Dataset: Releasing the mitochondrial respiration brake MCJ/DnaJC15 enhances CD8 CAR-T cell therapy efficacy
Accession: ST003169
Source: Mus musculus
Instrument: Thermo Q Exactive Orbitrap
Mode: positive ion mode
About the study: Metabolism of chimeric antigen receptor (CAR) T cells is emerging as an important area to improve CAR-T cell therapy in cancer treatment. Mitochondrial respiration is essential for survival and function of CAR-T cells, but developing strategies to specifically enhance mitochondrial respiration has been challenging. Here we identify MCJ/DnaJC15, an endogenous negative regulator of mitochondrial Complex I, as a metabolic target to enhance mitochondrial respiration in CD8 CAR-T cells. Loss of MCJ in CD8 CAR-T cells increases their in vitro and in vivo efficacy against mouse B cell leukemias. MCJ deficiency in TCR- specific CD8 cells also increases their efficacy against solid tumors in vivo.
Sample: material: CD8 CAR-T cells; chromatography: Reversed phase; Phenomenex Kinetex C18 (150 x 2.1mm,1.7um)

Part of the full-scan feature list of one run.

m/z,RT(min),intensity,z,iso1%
330.984,3.97,6.8e4,-,-
189.980,3.97,6.1e4,-,-
911.548,3.97,3.3e5,1,48
846.653,3.97,2.9e5,-,-
915.620,3.97,1.0e5,-,-
797.129,3.97,9.7e4,-,-
307.511,3.97,5.3e5,-,-
911.394,3.97,3.7e5,1,22
740.696,3.97,2.7e5,-,-
740.759,3.97,2.6e5,-,-
790.009,3.97,2.6e5,1,63
912.625,3.97,1.3e5,-,-
846.079,3.97,1.3e5,-,-
740.946,3.97,1.3e5,-,-
797.702,3.97,1.2e5,-,-
378.896,3.97,6.9e4,-,-
234.957,3.97,6.6e4,-,-
80.037,3.97,5.2e4,-,-
414.917,3.97,4.5e4,-,-
790.277,3.98,2.4e5,-,-
468.583,3.98,1.2e5,2,66
912.010,3.98,7.2e4,-,-
130.492,3.98,4.7e4,-,-
790.342,3.98,1.5e5,-,-
740.571,3.98,1.3e5,-,-
797.559,3.98,1.3e5,-,-
697.066,3.98,1.2e5,-,-
562.099,3.98,1.2e5,-,-
562.500,3.98,1.2e5,-,-
161.050,3.98,9.8e4,-,-
89.011,3.98,6.8e4,-,-
621.694,3.98,6.6e4,-,-
911.702,3.99,2.5e5,-,-
912.470,3.99,2.0e5,-,-
930.150,3.99,1.3e5,-,-
714.644,3.99,6.6e4,-,-
827.756,3.99,6.3e4,-,-
709.792,3.99,3.4e5,-,-
337.602,3.99,1.3e5,-,-
848.651,3.99,1.1e5,-,-
328.974,3.99,9.7e4,-,-
336.960,3.99,9.4e4,-,-
846.866,3.99,9.4e4,-,-
286.997,4.00,3.7e5,-,-
791.208,4.00,1.5e5,1,37
562.299,4.00,1.4e5,-,-
789.744,4.00,7.4e4,-,-
791.075,4.00,1.9e5,-,-
740.884,4.00,1.6e5,-,-
116.962,4.00,6.2e4,-,-
125.530,4.00,5.7e4,-,-
285.457,4.01,7.2e4,-,-
128.071,4.01,5.6e4,-,-
171.034,4.01,1.6e5,-,-
343.476,4.01,1.6e5,-,-
706.226,4.01,8.2e4,-,-
110.523,4.01,5.0e4,-,-
120.526,4.01,4.4e4,-,-
468.750,4.01,1.8e5,-,-
621.319,4.01,1.7e5,-,-
828.591,4.01,9.3e4,-,-
196.994,4.01,4.9e4,-,-
224.992,4.01,4.5e4,-,-
710.222,4.02,2.1e5,-,-
714.811,4.02,8.5e4,-,-
710.078,4.02,3.2e5,-,-
827.923,4.02,1.4e5,3,111
659.825,4.02,6.9e4,-,-
130.008,4.03,6.0e5,-,-
710.508,4.03,1.2e5,-,-
158.118,4.03,3.6e4,-,-
709.935,4.03,3.2e5,-,-
621.569,4.03,1.3e5,-,-
83.517,4.03,8.1e4,-,-
363.284,4.03,6.5e4,-,-
179.990,4.03,5.4e4,-,-
299.258,4.03,4.7e4,-,-
710.365,4.04,1.9e5,-,-
705.940,4.04,5.2e4,-,-
125.964,4.04,5.2e4,-,-
331.598,4.04,1.1e5,-,-
621.068,4.04,7.1e4,-,-
154.993,4.05,6.4e4,-,-
281.247,4.05,4.6e4,-,-
74.060,4.05,4.4e4,-,-
828.090,4.05,2.1e5,-,-
357.281,4.05,1.1e5,-,-
153.033,4.05,4.1e4,-,-
621.444,4.06,2.0e5,-,-
828.758,4.06,6.3e4,-,-
200.033,4.06,4.8e4,-,-
160.984,4.06,4.4e4,-,-
468.583,4.07,1.5e5,-,-
125.530,4.07,4.7e4,-,-
112.021,4.07,4.1e4,-,-
709.649,4.07,1.3e5,1,49
84.960,4.08,6.5e4,-,-
169.086,4.08,4.2e4,-,-
275.490,4.08,4.0e4,-,-
82.019,4.08,3.7e4,-,-
827.755,4.08,8.8e4,-,-
355.451,4.08,5.9e4,-,-
100.112,4.08,5.0e4,-,-
706.083,4.09,6.2e4,-,-
330.984,4.09,5.6e4,-,-
331.885,4.09,4.7e4,-,-
119.515,4.09,4.0e4,-,-
420.042,4.09,1.1e5,2,62
931.702,4.10,6.6e4,-,-
175.018,4.10,4.4e4,-,-
334.938,4.10,3.6e4,-,-
98.015,4.10,3.6e4,-,-
359.459,4.10,8.2e4,-,-
158.957,4.10,6.7e4,-,-
345.461,4.10,1.8e5,-,-
621.193,4.10,1.1e5,2,83
123.049,4.10,8.1e4,-,-
223.013,4.10,4.8e4,-,-
111.541,4.10,4.3e4,-,-
264.943,4.11,1.7e5,-,-
828.424,4.11,1.5e5,-,-
273.949,4.11,6.6e4,-,-
468.750,4.11,6.5e4,-,-
103.032,4.11,5.6e4,-,-
358.940,4.11,5.4e4,-,-
172.991,4.11,4.2e4,-,-
99.056,4.11,3.8e4,-,-
130.967,4.12,1.1e6,-,-
350.933,4.12,2.5e5,-,-
371.949,4.12,6.6e4,-,-
320.990,4.12,3.6e4,-,-
156.991,4.12,3.9e5,-,-
158.957,4.12,7.8e4,-,-
168.484,4.12,4.8e4,-,-
213.076,4.12,4.2e4,-,-
356.969,4.13,7.0e4,-,-
277.965,4.13,6.3e4,-,-
130.492,4.13,4.6e4,-,-
125.038,4.13,3.8e4,-,-
82.019,4.13,5.0e4,-,-
228.986,4.13,4.5e4,-,-
135.992,4.13,4.2e4,-,-
377.962,4.13,3.8e4,-,-
345.940,4.14,5.3e4,-,-
342.501,4.14,3.9e4,-,-
167.013,4.14,6.0e5,-,-
331.598,4.14,8.1e4,-,-
342.972,4.14,7.7e4,-,-
300.476,4.14,4.0e4,-,-
227.983,4.15,4.8e5,-,-
357.448,4.15,2.0e5,-,-
147.971,4.15,1.8e5,-,-
336.935,4.15,1.3e5,-,-
145.930,4.15,6.8e4,-,-
192.922,4.15,4.3e4,-,-
321.987,4.15,4.4e5,2,25
68.993,4.15,4.3e5,-,-
225.987,4.15,4.7e4,-,-
104.542,4.15,4.5e4,-,-
114.558,4.15,4.2e4,-,-
99.014,4.15,6.4e5,-,-
200.991,4.15,1.8e5,-,-
258.886,4.15,1.7e5,-,-
349.609,4.15,1.4e5,-,-
301.976,4.15,1.1e5,-,-
187.957,4.15,7.8e4,-,-
366.454,4.15,6.3e4,-,-
345.274,4.15,4.7e4,-,-
303.884,4.16,2.0e5,-,-
336.456,4.16,1.3e5,-,-
170.469,4.16,7.8e4,-,-
111.985,4.16,5.7e4,-,-
185.023,4.16,3.9e4,-,-
101.012,4.16,3.7e4,-,-
197.993,4.16,2.3e5,-,-
371.446,4.16,1.7e5,-,-
828.591,4.16,6.5e4,-,-
607.923,4.16,5.6e4,-,-
238.928,4.16,5.5e4,-,-
195.138,4.16,3.7e4,-,-
449.814,4.16,3.7e4,-,-
156.966,4.17,7.4e5,1,4
184.961,4.17,2.3e5,-,-
112.520,4.17,1.6e5,-,-
89.508,4.17,1.1e5,-,-
299.913,4.17,1.0e5,-,-
249.970,4.17,5.8e4,-,-
74.060,4.17,5.8e4,-,-
373.935,4.17,5.1e4,-,-
203.972,4.17,4.2e4,-,-
137.988,4.17,5.7e5,-,-
115.964,4.17,4.0e5,-,-
96.961,4.17,1.5e5,-,-
94.547,4.17,8.4e4,-,-
177.973,4.17,5.1e4,-,-
167.070,4.17,3.8e4,-,-
253.435,4.17,3.8e4,-,-
204.967,4.18,3.0e5,-,-
190.004,4.18,7.9e4,-,-
260.924,4.18,6.8e4,-,-
